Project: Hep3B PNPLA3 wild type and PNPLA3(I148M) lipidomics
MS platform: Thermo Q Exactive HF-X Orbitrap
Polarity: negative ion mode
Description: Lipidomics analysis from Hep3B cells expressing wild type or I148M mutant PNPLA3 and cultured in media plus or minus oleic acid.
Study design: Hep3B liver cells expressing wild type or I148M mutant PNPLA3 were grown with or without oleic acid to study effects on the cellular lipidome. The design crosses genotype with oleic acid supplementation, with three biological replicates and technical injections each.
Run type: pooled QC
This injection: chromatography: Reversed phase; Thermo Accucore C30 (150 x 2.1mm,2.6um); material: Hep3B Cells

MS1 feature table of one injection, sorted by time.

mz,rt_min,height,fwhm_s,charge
214.441,22.50,6.0e4,14,-
249.030,22.61,5.6e4,6,-
751.717,22.63,4.6e4,58,-
570.518,22.72,3.9e4,18,-
594.843,22.78,4.4e4,6,-
860.847,22.78,4.4e4,13,-
214.441,22.80,7.1e4,5,-
248.980,22.80,4.0e4,65,-
503.882,22.80,3.9e4,7,-
221.154,22.81,4.3e4,70,-
297.059,22.81,3.9e4,44,-
569.515,22.88,7.3e4,35,-
227.982,22.89,4.7e4,39,-
248.889,22.95,6.5e4,27,-
242.994,22.97,3.8e4,42,-
716.616,23.00,4.0e4,22,-
615.503,23.03,4.0e4,34,-
724.689,23.03,3.8e4,52,-
803.823,23.04,4.6e4,14,-
774.644,23.04,4.0e4,79,-
811.582,23.11,8.8e4,30,-
781.608,23.11,6.4e4,15,-
845.598,23.12,4.7e4,24,-
726.645,23.15,2.8e5,193,-
717.611,23.18,4.5e4,30,-
728.603,23.20,6.3e4,9,-
812.585,23.20,3.9e4,30,-
799.609,23.23,1.0e5,23,-
761.604,23.23,5.7e4,36,-
816.607,23.23,3.8e4,20,-
584.534,23.26,1.2e5,186,-
625.578,23.26,4.5e4,11,-
667.625,23.30,1.0e5,92,-
609.558,23.31,1.5e5,192,1
744.599,23.31,1.1e5,149,-
583.531,23.32,2.8e5,186,-
713.620,23.32,1.7e5,153,-
639.594,23.32,1.4e5,162,-
1011.871,23.32,1.1e5,151,-
757.646,23.32,8.7e4,153,-
248.885,23.32,6.9e4,12,-
525.470,23.32,5.7e4,118,1
312.172,23.32,4.6e4,37,-
659.454,23.32,4.6e4,104,-
299.259,23.32,4.5e4,43,-
242.994,23.32,3.8e4,17,-
509.494,23.34,3.1e5,126,1
1027.866,23.34,3.1e5,193,-
397.369,23.34,1.9e5,137,1
556.502,23.34,1.5e5,186,-
248.948,23.34,8.1e4,15,-
426.404,23.34,7.5e4,57,-
511.473,23.34,7.1e4,11,-
471.404,23.34,6.3e4,124,-
640.912,23.34,4.6e4,16,-
808.834,23.34,4.2e4,15,-
495.478,23.36,2.6e5,153,-
565.556,23.36,1.9e5,15,1
411.384,23.36,1.5e5,149,1
483.442,23.36,1.1e5,47,1
455.410,23.36,8.3e4,160,1
216.981,23.36,5.5e4,12,-
714.844,23.36,5.4e4,13,-
369.337,23.36,5.1e4,44,-
296.893,23.36,4.8e4,18,-
643.534,23.36,4.5e4,8,-
608.607,23.36,4.4e4,32,-
567.536,23.36,4.3e4,10,-
499.418,23.36,3.8e4,127,-
453.431,23.37,3.2e5,142,1
701.584,23.37,3.1e5,154,1
439.415,23.37,2.7e5,194,1
523.509,23.37,2.0e5,158,1
551.541,23.37,1.4e5,47,-
593.588,23.37,1.2e5,14,1
538.529,23.37,8.5e4,92,-
249.031,23.37,8.3e4,15,-
204.970,23.37,6.8e4,14,-
685.588,23.37,6.6e4,131,1
383.353,23.37,6.5e4,97,-
410.951,23.37,5.1e4,17,-
817.838,23.37,4.4e4,17,-
622.623,23.37,4.3e4,49,-
691.697,23.37,4.2e4,14,-
803.823,23.37,4.1e4,15,-
581.527,23.39,1.5e5,161,1
1012.874,23.39,7.6e4,100,-
280.898,23.39,4.8e4,9,-
493.463,23.39,4.7e4,10,-
465.431,23.40,3.8e4,118,-
727.648,23.43,9.2e4,25,-
810.910,23.43,3.8e4,67,-
621.475,23.46,4.6e4,94,-
248.891,23.46,4.1e4,7,-
585.534,23.46,3.9e4,58,-
528.470,23.48,2.0e5,185,-
714.624,23.58,1.1e5,151,-
748.619,23.58,8.3e4,179,-
597.546,23.61,5.5e4,54,-
627.539,23.61,4.3e4,28,-
